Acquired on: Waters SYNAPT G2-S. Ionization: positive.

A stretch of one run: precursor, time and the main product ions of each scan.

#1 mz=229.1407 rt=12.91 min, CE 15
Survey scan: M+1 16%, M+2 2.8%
116.0589 [60]
133.0545 [51]
134.0723 [55]
147.0939 [100]
148.0885 [44]
149.0769 [79]
150.0762 [56]
150.1008 [50]
158.0819 [52]
160.0843 [42]
174.1279 [62]
176.0603 [51]
189.1215 [66]
229.1446 [78]

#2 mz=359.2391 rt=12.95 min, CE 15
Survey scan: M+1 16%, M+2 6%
113.0722 [4]
139.0563 [7]
215.1426 [6]
225.8186 [6]
245.9578 [4]
260.1764 [7]
292.1623 [5]
321.2426 [4]
327.1169 [5]
342.1723 [6]
343.4185 [5]
343.6581 [5]
350.7425 [6]
359.2415 [100]

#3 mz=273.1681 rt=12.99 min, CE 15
93.0697 [34]
106.0649 [19]
132.0768 [26]
136.0869 [31]
137.1036 [21]
146.0438 [45]
148.1085 [22]
163.1472 [23]
201.1199 [24]
215.0588 [31]
256.1194 [23]
257.1361 [33]
258.1112 [27]
273.1677 [100]

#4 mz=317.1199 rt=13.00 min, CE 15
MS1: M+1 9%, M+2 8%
145.1008 [77]
148.1111 [94]
149.0730 [58]
151.1052 [90]
165.0695 [68]
181.0995 [61]
206.1962 [68]
232.1070 [58]
251.1261 [100]
257.1366 [48]
262.1046 [100]
277.1402 [71]
317.1228 [71]

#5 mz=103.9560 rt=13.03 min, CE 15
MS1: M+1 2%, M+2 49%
94.3387 [100]

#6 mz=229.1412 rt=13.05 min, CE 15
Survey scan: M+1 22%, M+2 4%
82.0597 [86]
107.0584 [37]
119.0623 [51]
121.0794 [36]
128.0465 [43]
128.0520 [82]
132.0832 [67]
146.0724 [100]
172.0904 [42]
174.1010 [54]
189.1385 [74]
201.1195 [47]
211.0558 [36]
229.1415 [50]

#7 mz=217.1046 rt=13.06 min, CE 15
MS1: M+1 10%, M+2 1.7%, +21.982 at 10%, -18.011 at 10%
94.0533 [85]
107.0764 [44]
132.0816 [58]
133.0771 [75]
135.0684 [65]
143.0719 [58]
144.0820 [66]
159.0904 [100]
163.0342 [46]
172.0782 [51]
174.1025 [44]
177.1117 [58]
178.1243 [42]
188.1059 [59]

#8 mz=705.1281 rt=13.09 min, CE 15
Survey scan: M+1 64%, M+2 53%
263.8959 [12]
282.0595 [20]
347.9806 [14]
401.9476 [10]
402.0180 [11]
434.0208 [10]
445.2156 [10]
491.3666 [11]
570.2037 [13]
573.0516 [11]
623.6236 [9]
637.4820 [11]
705.1205 [100]
705.1348 [88]

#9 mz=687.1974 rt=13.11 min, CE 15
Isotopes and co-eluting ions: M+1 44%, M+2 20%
263.8932 [41]
267.9971 [40]
341.0145 [60]
342.0168 [67]
343.0101 [54]
353.7504 [38]
355.0634 [41]
356.0662 [43]
357.0682 [59]
358.0664 [50]
358.3954 [100]
431.0881 [64]
641.4244 [39]
655.2485 [49]

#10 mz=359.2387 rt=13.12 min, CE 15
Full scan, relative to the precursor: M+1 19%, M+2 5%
143.0719 [4]
143.0869 [12]
165.1034 [8]
166.0738 [7]
251.1278 [4]
254.8273 [12]
260.1497 [18]
268.3030 [4]
276.9945 [11]
281.3308 [4]
289.1429 [7]
300.1730 [10]
315.1338 [4]
359.2365 [100]

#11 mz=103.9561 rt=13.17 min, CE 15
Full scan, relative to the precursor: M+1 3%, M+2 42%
52.8441 [37]
68.0648 [55]
75.8294 [100]
81.1800 [48]

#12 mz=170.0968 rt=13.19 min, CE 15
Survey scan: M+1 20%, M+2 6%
91.0550 [37]
92.0507 [31]
93.0580 [50]
106.0624 [27]
117.0576 [92]
130.9659 [39]
145.0775 [80]
145.0874 [67]
151.0556 [35]
152.0619 [43]
154.0737 [31]
157.0901 [33]
170.0932 [100]

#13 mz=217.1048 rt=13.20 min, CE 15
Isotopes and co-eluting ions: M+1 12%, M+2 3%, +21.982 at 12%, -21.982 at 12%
109.0354 [53]
120.0829 [100]
128.0591 [66]
128.0650 [89]
137.0918 [58]
149.0459 [56]
159.1028 [89]
160.0872 [71]
174.1071 [84]
176.1214 [89]
177.1129 [71]
178.1082 [69]
201.0732 [98]
203.1338 [63]

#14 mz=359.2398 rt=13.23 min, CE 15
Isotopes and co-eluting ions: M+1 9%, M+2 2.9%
90.9766 [5]
95.0852 [6]
98.0980 [3]
119.0627 [6]
165.1575 [3]
191.0230 [4]
218.0507 [3]
244.7914 [3]
245.1154 [4]
308.1424 [3]
327.3954 [4]
329.9642 [3]
341.9104 [4]
359.2411 [100]

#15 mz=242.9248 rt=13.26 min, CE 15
107.0630 [43]
115.0558 [42]
124.0860 [78]
134.0832 [43]
135.0903 [46]
148.0877 [93]
153.0695 [46]
156.0672 [43]
161.1953 [43]
173.1136 [100]
175.0873 [48]
189.0874 [55]
206.1420 [61]
218.1873 [39]

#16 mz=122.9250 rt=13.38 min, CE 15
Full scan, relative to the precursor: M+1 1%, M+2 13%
61.9183 [100]
83.0394 [57]
92.0508 [47]
107.0619 [43]

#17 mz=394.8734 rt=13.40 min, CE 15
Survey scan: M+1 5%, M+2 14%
92.0529 [41]
148.0875 [100]
149.1211 [44]
170.0880 [67]
171.0858 [85]
188.1512 [62]
189.1116 [75]
190.9127 [59]
192.1522 [75]
222.0682 [49]
222.1642 [44]
226.1214 [57]
271.1595 [87]
293.0482 [45]

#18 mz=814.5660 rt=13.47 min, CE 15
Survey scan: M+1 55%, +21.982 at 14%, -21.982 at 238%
180.0055 [49]
264.2636 [81]
382.0844 [39]
496.3019 [45]
607.0704 [100]
624.7853 [44]
628.2960 [46]
666.9905 [43]
683.3470 [38]
742.4341 [39]
755.4850 [42]
759.7794 [45]
785.4967 [41]
803.0378 [46]

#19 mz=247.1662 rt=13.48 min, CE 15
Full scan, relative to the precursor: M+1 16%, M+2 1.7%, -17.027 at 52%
107.0850 [55]
110.9759 [57]
112.0208 [64]
118.9998 [55]
132.9035 [95]
136.9096 [72]
141.9949 [64]
148.0887 [68]
165.0324 [74]
168.9106 [60]
183.0949 [100]
189.1116 [74]
201.0799 [98]
208.8232 [57]

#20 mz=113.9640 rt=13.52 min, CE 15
52.6667 [5]
70.6686 [100]
70.7035 [4]
87.7635 [5]
104.8062 [15]

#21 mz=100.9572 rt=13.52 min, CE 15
52.3011 [100]
58.9201 [87]
82.9900 [72]

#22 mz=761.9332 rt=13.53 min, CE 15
84.0801 [62]
144.0662 [100]
236.2457 [63]
264.2723 [58]
265.2676 [53]
265.2747 [73]
326.7859 [58]
599.3720 [69]
599.3819 [71]
599.8853 [55]
608.3828 [54]
609.9609 [66]
689.9532 [51]
709.5490 [56]

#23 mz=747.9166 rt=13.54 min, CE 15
242.0319 [39]
264.2697 [100]
265.2694 [39]
302.0512 [42]
483.8309 [44]
484.3255 [43]
585.3633 [60]
585.8688 [71]
594.3713 [69]
594.8771 [45]
694.8383 [42]
717.8475 [48]
733.9249 [71]
734.3429 [47]

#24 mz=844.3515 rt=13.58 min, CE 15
129.1020 [44]
362.6846 [56]
390.0967 [51]
399.1237 [55]
495.8045 [43]
550.9890 [43]
596.1361 [64]
605.0558 [66]
635.5513 [73]
706.7323 [73]
741.4943 [87]
774.6972 [87]
815.3282 [100]
835.8616 [63]

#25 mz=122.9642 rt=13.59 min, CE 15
68.6888 [100]
85.4822 [74]

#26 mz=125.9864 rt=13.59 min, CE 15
66.5136 [100]
106.0728 [65]
108.0580 [60]
119.4533 [46]
122.5533 [42]

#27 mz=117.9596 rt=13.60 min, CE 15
54.6794 [56]
71.9550 [100]
93.2696 [58]

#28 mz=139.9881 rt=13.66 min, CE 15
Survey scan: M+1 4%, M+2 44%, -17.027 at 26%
75.7486 [28]
98.9613 [100]

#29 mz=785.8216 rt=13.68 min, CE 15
108.0598 [17]
136.0631 [18]
284.8790 [20]
299.1128 [37]
339.9811 [100]
434.1843 [14]
440.0978 [16]
474.9752 [14]
511.6671 [18]
552.1097 [13]
600.6097 [13]
630.6794 [16]
647.8894 [17]
702.7342 [19]

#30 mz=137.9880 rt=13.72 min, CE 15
57.9359 [25]
87.0715 [16]
96.9591 [47]
98.9618 [100]
99.9685 [35]

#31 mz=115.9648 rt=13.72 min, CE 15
57.9379 [7]
66.5938 [7]
69.7931 [7]
70.6305 [7]
101.1758 [100]

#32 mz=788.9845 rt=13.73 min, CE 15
152.0587 [65]
252.1734 [48]
326.0895 [62]
404.9164 [43]
425.2596 [69]
433.4472 [48]
468.8269 [47]
496.1407 [100]
574.6038 [47]
578.5110 [89]
610.6508 [65]
692.2971 [54]
706.3470 [49]
710.8427 [67]

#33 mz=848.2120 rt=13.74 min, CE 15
194.1244 [31]
367.1314 [43]
407.8286 [34]
575.7015 [36]
612.6234 [39]
656.6839 [33]
675.4871 [100]
703.5322 [76]
704.4859 [32]
732.0720 [53]
793.3337 [38]
801.8977 [33]
818.4155 [56]
837.9299 [50]

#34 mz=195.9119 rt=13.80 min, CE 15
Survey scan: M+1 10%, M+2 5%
62.9839 [14]
72.9372 [65]
111.9664 [20]
113.0121 [12]
113.9642 [100]
114.9347 [12]
115.9394 [18]
116.1397 [14]
119.0680 [23]
124.0883 [27]
143.8576 [12]
158.9249 [29]

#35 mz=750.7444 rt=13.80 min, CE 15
107.0867 [68]
136.0751 [77]
145.9223 [54]
151.9041 [45]
152.0550 [98]
252.1688 [56]
255.0718 [84]
331.9371 [51]
407.8284 [40]
524.6566 [42]
584.8412 [100]
637.6470 [53]
657.5466 [68]
692.6106 [46]

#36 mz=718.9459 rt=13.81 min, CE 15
111.0529 [100]
152.0539 [100]
220.1093 [49]
284.2912 [39]
427.1997 [58]
442.0716 [43]
469.2906 [65]
488.8692 [51]
538.9050 [57]
559.0225 [86]
585.6068 [47]
596.2012 [44]
682.8591 [64]
714.9535 [46]

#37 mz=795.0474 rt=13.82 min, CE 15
196.0719 [52]
209.0933 [100]
256.1100 [47]
280.2338 [47]
364.9640 [61]
519.2303 [86]
527.1758 [77]
595.1603 [54]
604.8661 [54]
605.6144 [63]
613.9654 [79]
643.1457 [63]
731.6022 [72]
783.8676 [84]

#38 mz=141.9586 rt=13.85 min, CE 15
63.0533 [35]
84.0806 [45]
102.0140 [100]
102.0374 [52]
124.8510 [68]

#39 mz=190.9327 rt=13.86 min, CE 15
87.9739 [100]
88.9574 [28]
105.0685 [74]
111.9674 [26]
112.9560 [49]
127.9647 [60]
132.9043 [34]
134.8946 [35]
135.0445 [56]

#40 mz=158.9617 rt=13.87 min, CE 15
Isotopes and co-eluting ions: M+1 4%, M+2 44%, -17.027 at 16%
89.9393 [59]
130.0659 [100]

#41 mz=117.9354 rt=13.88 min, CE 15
109.4845 [100]
109.5268 [3]

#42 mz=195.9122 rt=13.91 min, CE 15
59.0560 [19]
72.9378 [100]
96.9614 [16]
97.9351 [12]
112.9675 [19]
113.9620 [40]
113.9658 [74]
119.9170 [15]
120.9546 [29]
138.0786 [14]
140.9608 [17]
149.0928 [16]
150.1362 [12]
171.9005 [14]

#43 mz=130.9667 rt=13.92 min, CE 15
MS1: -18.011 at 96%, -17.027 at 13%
113.9640 [57]
115.9654 [100]
118.9683 [45]
126.9630 [50]

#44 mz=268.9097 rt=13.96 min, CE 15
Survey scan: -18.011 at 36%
113.9659 [67]
136.9047 [38]
145.8682 [50]
148.9234 [40]
149.9058 [60]
150.9125 [76]
166.9317 [100]
167.9168 [78]
169.0264 [40]
170.8700 [79]
182.9352 [60]
183.9535 [39]
208.8832 [81]
231.8580 [74]

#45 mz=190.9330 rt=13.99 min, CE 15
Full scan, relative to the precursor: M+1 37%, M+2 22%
91.0540 [54]
107.0493 [67]
113.9618 [22]
113.9659 [99]
115.9394 [82]
122.9685 [82]
132.9045 [54]
150.9139 [44]
152.9312 [46]
155.1544 [41]
163.9454 [100]
167.9169 [38]

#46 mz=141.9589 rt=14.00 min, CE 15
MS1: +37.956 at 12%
82.0647 [58]
84.9606 [48]
97.9721 [100]
100.9318 [35]
103.9560 [46]

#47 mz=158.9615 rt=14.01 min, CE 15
56.9650 [59]
103.0069 [39]
103.9962 [100]
128.0594 [41]
132.9077 [31]
157.0872 [34]

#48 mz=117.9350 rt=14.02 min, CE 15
88.8949 [83]
91.7938 [100]

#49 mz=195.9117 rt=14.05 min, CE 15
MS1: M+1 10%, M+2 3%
70.9423 [22]
72.9951 [26]
89.9409 [40]
90.1067 [18]
96.9367 [25]
113.9640 [100]
115.9684 [17]
117.9375 [26]
122.9558 [22]
125.8946 [32]
138.9609 [25]
139.0590 [40]
156.9761 [36]
172.9555 [19]

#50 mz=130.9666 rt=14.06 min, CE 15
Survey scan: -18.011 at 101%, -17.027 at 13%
115.9610 [36]
117.2514 [100]
124.9655 [37]

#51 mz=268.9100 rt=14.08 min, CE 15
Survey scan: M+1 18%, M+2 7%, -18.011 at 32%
72.9408 [83]
132.9043 [88]
148.9226 [47]
157.8908 [54]
168.9276 [47]
187.8811 [49]
192.8665 [67]
192.9134 [100]
205.9277 [60]
209.8763 [55]
210.8794 [70]
212.8312 [47]
214.0061 [48]
216.1087 [48]

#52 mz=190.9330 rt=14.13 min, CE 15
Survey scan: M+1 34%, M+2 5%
66.9522 [32]
88.9549 [37]
89.0299 [40]
107.0495 [100]
107.9625 [25]
112.9431 [27]
116.9498 [20]
130.9749 [37]
132.9203 [19]
133.9115 [36]
134.8945 [29]
150.9129 [50]
151.0377 [18]
175.9232 [44]

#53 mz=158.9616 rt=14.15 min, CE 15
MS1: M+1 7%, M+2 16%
113.0298 [86]
118.0426 [100]
119.6618 [68]

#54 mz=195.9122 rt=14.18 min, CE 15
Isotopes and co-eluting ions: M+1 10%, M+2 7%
71.9290 [16]
72.9354 [16]
72.9849 [9]
96.9617 [57]
97.9679 [10]
113.9642 [100]
120.9406 [21]
120.9555 [38]
126.9037 [16]
138.9607 [11]
161.8384 [9]
163.8884 [9]
165.0700 [9]
170.0885 [11]

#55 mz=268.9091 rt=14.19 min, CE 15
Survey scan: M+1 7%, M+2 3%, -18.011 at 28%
96.9483 [53]
117.1585 [41]
128.8689 [61]
132.9005 [77]
139.8767 [42]
149.9039 [68]
164.0825 [53]
166.9336 [76]
187.8420 [58]
189.8904 [100]
210.8810 [54]
220.2074 [43]
230.8858 [70]
248.9588 [38]

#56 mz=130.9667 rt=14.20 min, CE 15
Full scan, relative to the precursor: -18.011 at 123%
59.7832 [75]
68.0494 [100]
97.9550 [87]

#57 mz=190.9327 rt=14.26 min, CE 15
96.9602 [44]
100.9332 [51]
130.9087 [57]
132.9024 [100]
132.9058 [79]
141.8664 [51]
147.9052 [48]
150.9170 [51]
175.9209 [43]

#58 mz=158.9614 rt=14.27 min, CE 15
72.9368 [64]
90.9468 [100]
113.0596 [36]
117.9339 [62]

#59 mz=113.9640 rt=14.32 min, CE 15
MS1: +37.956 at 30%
52.6010 [41]
55.9349 [46]
59.0723 [100]
85.7154 [38]

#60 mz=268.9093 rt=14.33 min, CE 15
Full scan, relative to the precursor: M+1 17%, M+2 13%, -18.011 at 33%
132.9029 [45]
151.9064 [51]
153.8658 [30]
155.8576 [33]
159.0130 [30]
166.9331 [47]
187.8600 [29]
188.8624 [44]
189.8573 [43]
191.8713 [100]
198.1275 [33]
223.8277 [30]
225.1719 [43]
244.9097 [35]

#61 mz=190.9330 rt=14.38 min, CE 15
83.9433 [27]
84.9605 [53]
88.8697 [25]
88.9570 [67]
89.0331 [37]
132.9025 [100]
134.8940 [28]
137.0224 [62]
149.9199 [38]
166.8979 [28]

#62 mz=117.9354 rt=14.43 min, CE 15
118.0871 [100]

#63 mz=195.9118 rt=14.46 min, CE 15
72.9371 [38]
107.1406 [23]
110.0710 [25]
114.9390 [100]
120.1037 [23]
138.9642 [44]
156.9584 [25]
159.9668 [18]
165.1678 [35]
167.0720 [33]
178.9283 [21]
183.0127 [30]

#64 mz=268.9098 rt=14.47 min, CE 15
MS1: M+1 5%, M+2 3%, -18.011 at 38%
103.9569 [67]
131.9638 [36]
133.8779 [100]
148.9183 [76]
148.9255 [42]
150.9135 [60]
156.8691 [49]
168.9261 [45]
172.8618 [48]
187.1535 [40]
210.8804 [70]
213.8749 [37]
226.9115 [55]
264.2461 [87]

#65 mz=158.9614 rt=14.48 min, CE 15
111.9645 [100]
126.0462 [83]

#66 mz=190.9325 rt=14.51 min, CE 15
84.0817 [10]
98.0198 [13]
110.9623 [14]
113.9523 [17]
114.9600 [33]
133.1058 [100]
135.0449 [12]
138.8889 [14]
147.9515 [17]
149.0759 [20]
150.8165 [23]
151.1709 [8]
152.8992 [22]
156.8739 [9]

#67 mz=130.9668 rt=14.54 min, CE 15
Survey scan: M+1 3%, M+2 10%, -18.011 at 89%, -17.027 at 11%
117.4048 [100]

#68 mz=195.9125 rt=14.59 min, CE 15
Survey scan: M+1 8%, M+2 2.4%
72.9372 [76]
82.9482 [48]
88.0109 [71]
107.8769 [56]
110.9547 [100]
131.9736 [85]
133.9112 [56]
139.9621 [68]
151.0864 [94]
152.0604 [67]
160.0319 [88]
167.0750 [65]
174.1649 [59]
191.2346 [76]

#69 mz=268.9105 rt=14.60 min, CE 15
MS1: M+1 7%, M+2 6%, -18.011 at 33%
121.1030 [35]
132.8995 [22]
132.9052 [100]
132.9284 [33]
141.0686 [20]
144.8725 [45]
149.9233 [31]
150.9144 [29]
167.9179 [35]
167.9352 [18]
198.9293 [19]
209.8224 [22]
210.8815 [89]
228.8949 [48]

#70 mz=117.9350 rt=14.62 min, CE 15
71.4812 [100]

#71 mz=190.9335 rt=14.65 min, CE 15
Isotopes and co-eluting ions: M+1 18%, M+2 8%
64.0048 [52]
83.9404 [21]
87.9698 [37]
115.0315 [42]
117.9640 [17]
132.9040 [39]
134.8928 [100]
134.9419 [48]
150.9152 [42]
152.9043 [90]
178.0813 [44]

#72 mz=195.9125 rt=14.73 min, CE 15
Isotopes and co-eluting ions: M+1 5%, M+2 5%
72.9394 [67]
81.0737 [87]
112.0437 [39]
124.9055 [33]
131.0600 [30]
136.0492 [57]
137.9809 [65]
138.9653 [41]
139.9653 [100]
142.0486 [67]
154.8951 [63]

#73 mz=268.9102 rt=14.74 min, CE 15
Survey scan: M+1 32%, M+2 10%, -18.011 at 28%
98.1074 [57]
118.9211 [53]
133.0515 [28]
148.9233 [50]
155.8608 [30]
159.8879 [39]
168.9208 [44]
172.0780 [30]
195.0937 [39]
200.9313 [44]
208.9509 [41]
210.8747 [96]
210.8823 [100]
214.8867 [59]

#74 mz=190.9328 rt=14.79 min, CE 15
74.9021 [70]
77.9154 [100]
102.9489 [80]
104.9574 [61]
107.0500 [50]
108.0534 [52]
115.9660 [64]
118.9830 [53]
132.9043 [60]
134.8932 [64]
151.9147 [39]
152.9005 [38]
175.9207 [59]
181.9340 [41]

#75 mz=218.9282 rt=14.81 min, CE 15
71.9527 [60]
111.9601 [27]
111.9963 [30]
112.9152 [36]
118.9228 [58]
119.9685 [100]
126.9132 [35]
132.9053 [82]
133.9129 [47]
136.9303 [69]
159.9542 [38]
168.0848 [76]
169.9338 [51]
178.9283 [29]

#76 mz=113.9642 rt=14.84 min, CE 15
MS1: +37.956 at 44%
51.9933 [18]
68.5649 [42]
70.2954 [19]
94.5521 [100]
94.6501 [33]
94.7184 [19]
112.0541 [20]

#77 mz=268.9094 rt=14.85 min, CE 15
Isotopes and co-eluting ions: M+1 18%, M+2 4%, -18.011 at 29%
92.1282 [59]
114.9596 [30]
128.0596 [36]
132.9023 [100]
134.9004 [37]
137.0592 [39]
148.9247 [83]
155.8595 [29]
165.9129 [66]
192.8740 [53]
207.8832 [60]
208.9037 [46]
211.8819 [36]
255.7264 [86]

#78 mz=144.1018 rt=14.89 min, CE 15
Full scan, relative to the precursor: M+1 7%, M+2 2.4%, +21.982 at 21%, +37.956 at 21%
101.9331 [100]
105.0675 [80]
144.1056 [100]

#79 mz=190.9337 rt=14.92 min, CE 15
55.0582 [29]
87.0155 [35]
98.0419 [23]
106.9679 [64]
116.9510 [38]
132.9059 [71]
134.8948 [29]
150.9121 [23]
150.9166 [100]
168.9265 [23]
184.9525 [73]
186.1654 [59]
188.9256 [45]

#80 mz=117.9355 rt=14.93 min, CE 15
86.2467 [45]
98.9983 [100]

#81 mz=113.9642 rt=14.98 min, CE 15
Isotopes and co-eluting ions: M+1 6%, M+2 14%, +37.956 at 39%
53.8495 [70]
70.5449 [100]

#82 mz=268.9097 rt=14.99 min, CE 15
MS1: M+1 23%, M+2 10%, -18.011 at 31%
102.9267 [50]
132.9017 [55]
133.0162 [61]
149.9117 [35]
158.9346 [39]
169.8833 [38]
182.1844 [46]
182.9351 [38]
190.9369 [36]
192.8671 [41]
198.9319 [46]
210.8792 [63]
214.9599 [100]
220.0720 [55]
